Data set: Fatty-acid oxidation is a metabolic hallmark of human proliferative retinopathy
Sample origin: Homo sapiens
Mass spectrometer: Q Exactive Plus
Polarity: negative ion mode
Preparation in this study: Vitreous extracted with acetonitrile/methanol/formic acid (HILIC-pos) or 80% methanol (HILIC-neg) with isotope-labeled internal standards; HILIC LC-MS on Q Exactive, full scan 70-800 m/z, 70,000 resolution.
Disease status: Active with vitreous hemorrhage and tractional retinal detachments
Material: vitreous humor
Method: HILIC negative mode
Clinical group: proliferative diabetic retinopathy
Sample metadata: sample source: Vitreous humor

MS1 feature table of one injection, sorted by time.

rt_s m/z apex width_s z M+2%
893 129.056 1.4e5 13 - -
894 115.040 2.1e5 25 - -
894 116.072 1.6e5 78 - -
895 108.996 3.3e5 3 - -
895 103.040 1.4e5 15 - -
895 175.036 1.4e5 9 - -
896 90.028 1.4e5 14 - -
898 76.970 5.2e5 4 - -
899 76.970 5.7e5 1 - -
899 108.996 5.3e5 4 - -
899 105.989 3.4e5 56 - -
899 172.951 2.2e5 10 - -
901 108.996 9.3e5 3 - -
902 175.036 1.6e5 8 - -
902 105.019 2.8e5 43 - -
902 172.951 2.3e5 4 - -
902 172.951 2.3e5 4 - -
903 76.970 9.1e5 1 - -
904 175.036 1.5e5 5 - -
905 76.970 1.1e6 2 - -
906 172.950 2.8e5 8 - -
907 76.970 1.3e6 2 - -
907 172.952 2.2e5 3 - -
908 175.035 1.9e5 5 - -
911 175.036 1.7e5 10 - -
911 76.970 1.6e6 2 - -
911 172.951 2.4e5 4 - -
912 89.024 1.5e6 1 - -
912 175.051 1.8e5 10 - -
912 90.986 6.1e5 6 - -
912 175.037 1.5e5 2 - -
913 110.993 1.5e5 6 - -
914 89.024 1.6e6 5 - -
914 90.986 6.5e5 1 - -
914 172.950 2.0e5 11 - -
915 177.040 8.7e5 13 - -
915 175.051 1.8e5 8 - -
916 95.980 3.6e5 15 - -
916 90.986 8.2e5 2 - -
916 123.012 5.6e5 6 - -
916 172.952 2.2e5 4 - -
916 212.061 2.0e5 13 - -
917 86.000 5.9e5 2 - -
917 212.065 5.0e5 15 - -
920 90.986 1.0e6 1 - -
920 78.967 1.6e5 3 - -
921 90.986 1.1e6 2 - -
921 86.000 5.3e5 1 - -
921 175.035 1.8e5 7 - -
921 172.950 1.9e5 8 - -
922 212.092 1.5e5 2 - -
923 90.986 1.3e6 1 - -
925 175.050 2.2e5 14 - -
926 90.986 1.5e6 3 - -
926 110.993 3.2e5 3 - -
926 141.017 1.7e6 4 - -
927 86.000 6.2e5 8 - -
927 175.035 2.0e5 5 - -
927 109.996 4.7e5 11 - -
927 172.951 2.0e5 13 - -
928 141.001 1.6e5 4 - -
929 110.993 3.2e5 3 - -
929 119.017 6.8e5 27 1 -
929 212.065 7.4e5 16 - -
930 141.017 1.7e6 4 - -
930 89.024 1.6e6 4 - -
930 110.993 3.8e5 2 - -
930 96.977 2.7e5 25 - -
930 175.036 2.1e5 9 - -
930 163.113 1.3e5 15 - -
932 141.001 1.5e5 6 - -
933 78.967 1.7e5 6 - -
934 109.000 1.4e5 6 - -
934 119.017 7.3e5 4 - -
934 89.024 1.4e6 4 - -
935 110.993 4.3e5 5 - -
935 175.051 2.2e5 17 - -
935 172.966 1.5e5 6 - -
935 177.040 9.9e5 22 - -
936 96.977 2.4e5 1 - -
936 141.001 1.4e5 2 - -
937 89.024 1.4e6 3 - -
937 110.993 4.4e5 2 - -
937 212.061 2.8e5 8 - -
938 172.966 1.6e5 12 - -
938 175.036 2.0e5 18 - -
938 172.951 1.5e5 7 - -
938 212.061 3.1e5 3 - -
940 177.040 1.0e6 7 - -
940 141.001 1.6e5 3 - -
940 109.996 7.4e5 7 - -
940 212.095 1.3e5 8 - -
940 89.024 1.4e6 4 - -
940 212.061 3.1e5 2 - -
940 78.967 2.2e5 1 - -
941 110.993 4.8e5 5 - -
941 111.000 1.4e5 14 - -
943 96.977 2.8e5 17 - -
943 212.061 3.2e5 1 - -
943 78.967 1.6e5 2 - -
944 91.985 1.5e5 12 - -
945 172.950 1.6e5 4 - -
945 148.989 1.7e5 10 - -
946 89.024 1.4e6 2 - -
946 109.996 8.7e5 9 1 -
946 78.967 1.6e5 1 - -
946 287.044 1.5e5 3 - -
946 110.993 4.8e5 3 - -
946 254.020 1.6e5 3 - -
947 119.017 8.3e5 6 - -
947 125.009 1.9e5 15 - -
947 177.040 9.9e5 3 - -
948 212.058 2.0e5 5 - -
948 78.967 1.9e5 2 - -
948 212.061 3.1e5 6 - -
949 78.967 2.0e5 1 - -
950 175.037 1.9e5 4 - -
950 175.051 2.1e5 3 - -
950 172.950 1.4e5 9 - -
951 78.967 1.6e5 2 - -
951 141.017 1.5e6 1 - -
952 119.017 8.2e5 2 - -
952 100.934 2.7e5 21 - -
953 110.993 5.3e5 6 - -
953 177.040 1.1e6 8 - -
953 119.017 7.8e5 1 - -
953 141.017 1.7e6 5 - -
953 89.024 1.5e6 1 - -
954 78.967 2.2e5 1 - -
955 96.977 2.3e5 1 - -
955 141.001 1.7e5 2 - -
956 78.967 1.9e5 3 - -
956 141.001 1.7e5 2 - -
957 78.967 2.0e5 1 - -
958 109.996 8.0e5 8 - -
958 110.993 5.9e5 3 - -
